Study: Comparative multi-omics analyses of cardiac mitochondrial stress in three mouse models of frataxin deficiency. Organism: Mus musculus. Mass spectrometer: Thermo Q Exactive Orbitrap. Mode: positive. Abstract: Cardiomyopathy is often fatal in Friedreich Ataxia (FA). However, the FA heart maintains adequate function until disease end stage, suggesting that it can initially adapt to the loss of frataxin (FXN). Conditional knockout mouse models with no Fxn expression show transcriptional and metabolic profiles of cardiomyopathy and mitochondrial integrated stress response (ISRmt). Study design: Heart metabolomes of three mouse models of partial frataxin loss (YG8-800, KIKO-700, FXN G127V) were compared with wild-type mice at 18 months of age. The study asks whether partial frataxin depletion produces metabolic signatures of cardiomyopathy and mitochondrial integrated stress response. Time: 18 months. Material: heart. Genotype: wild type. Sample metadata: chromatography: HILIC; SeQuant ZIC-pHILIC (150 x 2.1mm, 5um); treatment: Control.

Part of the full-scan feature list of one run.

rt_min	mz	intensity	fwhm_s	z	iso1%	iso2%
14.52	190.971	2.3e4	9	-	-	-
14.55	746.097	8.8e4	15	1	22	-
14.55	212.105	4.4e4	11	-	-	-
14.57	390.022	3.5e5	13	1	8	-
14.57	142.938	1.1e5	15	-	-	-
14.57	412.004	5.1e4	16	-	-	-
14.57	509.971	3.3e4	12	-	-	-
14.57	350.030	3.0e4	12	-	-	-
14.59	385.067	2.4e5	13	1	11	-
14.59	183.965	8.4e4	13	-	-	-
14.59	290.207	8.3e4	17	-	-	-
14.59	332.019	5.2e4	13	-	-	-
14.59	262.888	4.4e4	11	-	-	-
14.59	262.897	2.7e4	17	-	-	-
14.61	164.920	5.6e4	15	-	-	-
14.61	137.983	2.2e4	5	-	-	-
14.63	466.013	1.7e5	19	1	12	-
14.63	152.056	5.9e4	26	-	-	-
14.63	344.148	2.9e4	8	-	-	-
14.66	360.012	9.3e4	15	-	-	-
14.66	146.060	2.3e4	271	-	-	-
14.68	355.056	2.9e4	15	-	-	-
14.70	606.084	6.7e4	12	-	-	-
14.70	248.076	3.7e4	12	-	-	-
14.72	487.996	3.9e4	22	-	-	-
14.72	98.060	2.7e4	323	-	-	-
14.75	390.079	4.9e4	15	-	-	-
14.75	346.981	2.2e4	19	-	-	-
14.75	160.108	2.1e4	15	-	-	-
14.77	164.930	8.5e4	15	-	-	-
14.77	120.102	3.0e4	206	-	-	-
14.77	145.108	2.2e4	29	-	-	-
14.79	128.953	8.3e4	16	-	-	-
14.79	247.178	8.0e4	18	-	-	-
14.79	262.906	4.9e4	13	-	-	-
14.79	113.046	3.5e4	45	-	-	-
14.79	220.925	3.4e4	13	-	-	-
14.79	240.925	2.6e4	15	-	-	-
14.81	123.594	1.4e5	12	-	-	-
14.81	268.163	7.7e4	12	-	-	-
14.81	457.268	2.3e4	13	-	-	-
14.83	484.975	5.7e4	20	-	-	-
14.83	246.191	3.9e4	18	-	-	-
14.83	506.958	3.7e4	17	-	-	-
14.86	689.121	4.2e4	14	-	-	-
14.88	502.002	1.1e5	20	-	-	-
14.88	327.085	3.0e4	10	-	-	-
14.88	212.104	2.5e4	20	-	-	-
14.90	340.019	4.7e4	24	-	-	-
14.90	400.969	3.1e4	20	-	-	-
14.92	358.029	2.4e4	20	-	-	-
14.92	298.995	2.2e4	20	-	-	-
14.94	212.085	3.5e4	45	-	-	-
14.94	166.052	2.8e4	88	-	-	-
14.94	431.000	2.4e4	13	-	-	-
14.96	341.003	2.9e5	17	1	8	-
14.96	322.992	2.6e5	17	1	8	-
14.96	362.984	1.9e5	18	-	-	-
14.96	297.056	7.0e4	13	1	19	18
14.96	483.991	3.7e4	20	-	-	-
14.96	576.995	3.1e4	12	-	-	-
14.99	384.966	1.6e5	22	1	9	-
14.99	316.051	1.4e5	14	1	21	15
14.99	261.121	6.1e4	25	-	-	-
14.99	230.990	5.8e4	10	-	-	-
14.99	702.981	5.7e4	13	-	-	-
14.99	210.061	5.3e4	10	-	-	-
14.99	275.024	5.2e4	14	-	-	-
14.99	407.030	5.0e4	10	-	-	-
14.99	409.018	4.3e4	12	-	-	-
14.99	277.013	4.3e4	16	-	-	-
14.99	680.998	4.3e4	13	-	-	-
14.99	256.042	3.4e4	8	-	-	-
14.99	297.006	3.1e4	20	-	-	-
14.99	354.006	2.9e4	18	-	-	-
14.99	724.963	2.8e4	16	-	-	-
14.99	554.999	2.7e4	12	-	-	-
14.99	429.012	2.4e4	10	-	-	-
14.99	400.941	2.3e4	18	-	-	-
15.01	252.971	4.2e4	20	-	-	-
15.01	318.039	3.2e4	18	-	-	-
15.01	460.949	3.0e4	24	-	-	-
15.01	440.962	2.4e4	20	-	-	-
15.01	556.987	2.2e4	13	-	-	-
15.03	234.077	4.2e5	69	1	8	4
15.03	212.105	3.5e4	33	-	-	-
15.03	136.067	2.2e4	32	-	-	-
15.05	239.128	2.6e4	338	-	-	-
15.07	258.979	3.2e4	24	-	-	-
15.10	487.213	4.9e4	17	1	24	-
15.10	406.948	3.1e4	28	-	-	-
15.10	356.956	2.6e4	26	-	-	-
15.14	306.075	2.4e5	13	1	9	5
15.14	286.049	2.3e4	9	-	-	-
15.18	174.123	4.2e4	17	-	-	-
15.21	325.160	1.5e5	17	1	13	-
15.21	328.057	4.8e4	13	-	-	-
15.21	347.141	2.2e4	17	-	-	-
15.23	159.610	8.7e4	18	-	-	-
15.29	102.091	1.4e5	29	-	-	-
